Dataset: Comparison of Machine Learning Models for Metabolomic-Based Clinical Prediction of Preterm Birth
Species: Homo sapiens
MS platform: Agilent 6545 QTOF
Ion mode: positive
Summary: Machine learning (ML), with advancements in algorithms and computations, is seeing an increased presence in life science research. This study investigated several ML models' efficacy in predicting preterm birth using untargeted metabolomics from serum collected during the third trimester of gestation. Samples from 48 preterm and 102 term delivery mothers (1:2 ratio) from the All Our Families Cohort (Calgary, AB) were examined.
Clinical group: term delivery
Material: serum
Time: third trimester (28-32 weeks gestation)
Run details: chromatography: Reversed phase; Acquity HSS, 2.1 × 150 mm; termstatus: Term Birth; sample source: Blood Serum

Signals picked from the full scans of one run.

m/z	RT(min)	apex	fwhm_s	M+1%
185.570	7.18	9.6e2	4	-
125.095	7.18	6.8e2	4	-
292.211	7.18	5.2e2	2	-
221.153	7.18	3.7e2	3	-
294.158	7.19	2.0e3	2	34
329.103	7.19	1.5e3	3	-
263.161	7.19	1.2e3	5	-
587.309	7.19	1.2e3	2	29
239.163	7.19	1.0e3	4	-
158.154	7.19	8.6e2	4	-
320.183	7.19	6.4e2	3	-
404.126	7.19	4.1e2	3	-
203.093	7.19	4.1e2	3	-
99.003	7.19	3.9e2	12	-
376.126	7.19	3.8e2	2	-
245.069	7.19	3.5e2	3	-
267.156	7.19	3.4e2	4	-
227.059	7.19	1.2e3	4	-
328.096	7.19	1.1e3	3	-
171.101	7.19	1.1e3	3	-
477.285	7.19	7.1e2	10	-
359.137	7.20	1.3e3	4	-
455.271	7.20	8.3e2	9	-
382.144	7.20	6.7e2	4	-
301.198	7.20	4.5e2	12	-
433.761	7.20	4.2e2	7	-
398.108	7.20	4.0e2	3	-
381.118	7.20	3.3e2	3	-
321.166	7.21	4.4e2	6	-
477.786	7.21	3.8e2	9	-
373.219	7.21	1.4e3	6	-
315.134	7.21	4.0e2	3	-
251.125	7.22	9.1e2	12	-
389.241	7.22	6.0e2	3	-
499.297	7.22	5.5e2	9	-
160.544	7.22	5.3e2	4	-
300.198	7.22	3.7e2	2	-
311.146	7.22	4.6e2	9	-
353.193	7.22	3.7e2	4	-
181.086	7.23	1.5e3	3	-
285.166	7.23	5.8e2	7	-
521.311	7.23	5.3e2	7	-
488.299	7.23	4.6e2	2	-
466.314	7.23	4.0e2	2	-
138.550	7.23	3.4e2	1	-
223.097	7.24	1.4e3	4	-
455.772	7.24	4.2e2	9	-
543.324	7.25	3.7e2	7	-
261.145	7.25	9.4e2	7	-
233.115	7.25	3.9e2	5	-
217.120	7.25	3.6e2	3	-
339.177	7.25	3.4e2	4	-
131.001	7.26	1.5e3	4	-
219.159	7.26	1.0e3	4	-
266.145	7.26	7.8e2	3	-
330.263	7.26	3.4e2	1	-
238.133	7.26	2.2e3	3	27
241.141	7.26	1.7e3	5	-
188.000	7.26	1.1e3	4	-
127.112	7.26	8.8e2	4	-
320.101	7.26	7.0e2	4	-
170.083	7.27	1.1e3	4	-
291.156	7.27	7.6e2	8	-
150.072	7.27	5.9e2	4	-
57.069	7.27	4.4e2	2	-
109.100	7.27	3.7e2	4	-
132.567	7.27	3.3e2	2	-
327.140	7.27	9.3e2	7	-
345.224	7.27	8.5e2	7	-
313.097	7.27	5.3e2	4	-
145.121	7.27	3.9e2	2	-
172.028	7.28	3.9e2	5	-
255.116	7.28	3.3e2	2	-
209.114	7.28	6.7e2	5	-
445.276	7.29	1.1e3	6	26
325.161	7.30	4.0e2	18	-
389.250	7.31	1.2e3	10	-
101.949	7.31	6.3e2	80	-
247.130	7.31	4.6e2	7	-
89.940	7.31	3.9e2	9	-
433.275	7.32	8.2e2	10	-
265.177	7.33	1.6e3	9	-
267.156	7.33	4.2e2	29	-
96.960	7.33	3.4e2	2	-
378.152	7.34	4.8e2	2	-
167.143	7.35	8.0e2	4	-
185.154	7.35	7.5e2	4	-
351.177	7.35	7.3e2	5	-
123.116	7.35	3.7e2	3	-
477.301	7.36	5.4e2	10	-
255.156	7.36	4.8e2	5	-
123.080	7.36	4.6e2	7	-
90.008	7.36	9.4e2	90	-
132.567	7.36	4.5e2	4	-
239.163	7.36	4.0e2	5	-
275.124	7.36	3.9e2	5	-
521.327	7.36	3.8e2	10	-
70.012	7.37	2.2e3	91	-
239.127	7.37	1.0e3	4	-
163.075	7.37	9.1e2	4	-
390.250	7.37	6.2e2	4	-
279.193	7.37	3.7e2	11	-
317.278	7.37	3.7e2	3	-
267.078	7.37	3.5e2	3	-
193.081	7.37	3.3e2	3	-
337.198	7.37	3.3e2	3	-
84.959	7.37	2.0e3	89	-
226.052	7.37	1.3e3	3	-
249.109	7.37	1.0e3	4	-
187.064	7.37	7.7e2	3	-
215.059	7.37	7.0e2	3	-
265.140	7.37	6.6e2	8	-
355.143	7.37	6.1e2	2	-
86.517	7.37	5.2e2	62	-
142.976	7.37	5.0e2	8	-
210.080	7.37	4.8e2	3	-
355.210	7.37	4.0e2	3	-
169.053	7.38	3.6e2	3	-
277.177	7.38	3.5e2	2	-
365.192	7.38	3.4e2	8	-
296.255	7.39	1.1e3	3	-
205.143	7.39	5.6e2	4	-
87.044	7.39	4.4e2	4	-
119.960	7.39	3.7e2	11	-
105.934	7.39	3.3e2	3	-
158.154	7.40	7.2e2	3	-
311.182	7.40	5.4e2	9	-
237.147	7.40	4.5e2	5	-
337.162	7.40	3.8e2	5	-
342.262	7.41	3.5e2	3	-
233.114	7.41	3.8e2	5	-
190.001	7.42	8.6e2	4	-
307.098	7.42	5.9e2	4	-
402.168	7.42	4.5e2	3	-
563.245	7.42	4.4e2	4	-
387.205	7.42	4.1e2	2	-
297.130	7.42	3.6e2	4	-
90.976	7.42	3.5e2	7	-
459.292	7.43	1.3e3	4	23
319.082	7.43	1.1e3	5	-
325.093	7.43	5.6e2	4	-
245.621	7.43	5.3e2	3	-
388.088	7.43	5.0e2	6	-
367.172	7.43	4.8e2	10	-
373.663	7.43	4.6e2	3	-
512.203	7.43	3.9e2	2	-
267.120	7.43	3.2e2	7	-
309.128	7.43	1.8e3	4	-
172.028	7.43	1.2e3	6	-
461.268	7.43	1.1e3	3	-
247.122	7.43	1.1e3	2	-
275.117	7.43	1.1e3	3	-
481.273	7.43	9.3e2	2	-
309.166	7.43	9.2e2	7	-
365.124	7.43	8.7e2	4	-
349.203	7.43	7.9e2	3	-
145.122	7.43	7.7e2	4	-
299.146	7.43	7.4e2	5	-
178.069	7.43	6.7e2	4	-
237.109	7.43	6.4e2	3	-
374.166	7.43	6.3e2	3	-
248.118	7.43	6.1e2	2	-
369.187	7.43	5.8e2	9	-
179.070	7.43	4.3e2	3	-
131.929	7.43	4.3e2	16	-
247.619	7.43	4.2e2	2	-
378.059	7.43	3.7e2	5	-
191.996	7.43	3.7e2	4	-
335.183	7.43	3.4e2	2	-
283.151	7.44	1.4e3	4	-
371.098	7.44	1.4e3	3	-
511.233	7.44	1.3e3	3	22
57.069	7.44	1.1e3	5	-
230.144	7.44	1.1e3	4	38
240.129	7.44	1.1e3	3	-
109.101	7.44	9.3e2	6	-
339.218	7.44	8.7e2	2	-
355.194	7.44	8.5e2	3	-
313.097	7.44	8.2e2	6	-
107.966	7.44	7.3e2	10	-
366.182	7.44	5.7e2	3	-
112.991	7.44	5.5e2	6	-
475.256	7.44	5.0e2	3	-
397.183	7.44	4.1e2	3	-
149.012	7.44	4.1e2	5	-
98.976	7.44	3.8e2	4	-
230.248	7.45	1.2e3	5	-
257.106	7.45	5.8e2	4	-
349.157	7.45	4.9e2	5	-
321.084	7.45	3.3e2	2	-
263.123	7.45	1.5e3	6	-
293.172	7.45	1.2e3	9	-
293.083	7.45	3.8e2	6	-
276.157	7.45	3.5e2	3	-
318.075	7.46	1.3e3	6	-
129.057	7.46	3.8e2	4	-
245.114	7.46	1.2e3	3	-
279.157	7.46	8.6e2	7	-
307.151	7.46	5.7e2	11	-
369.224	7.47	4.1e2	2	-
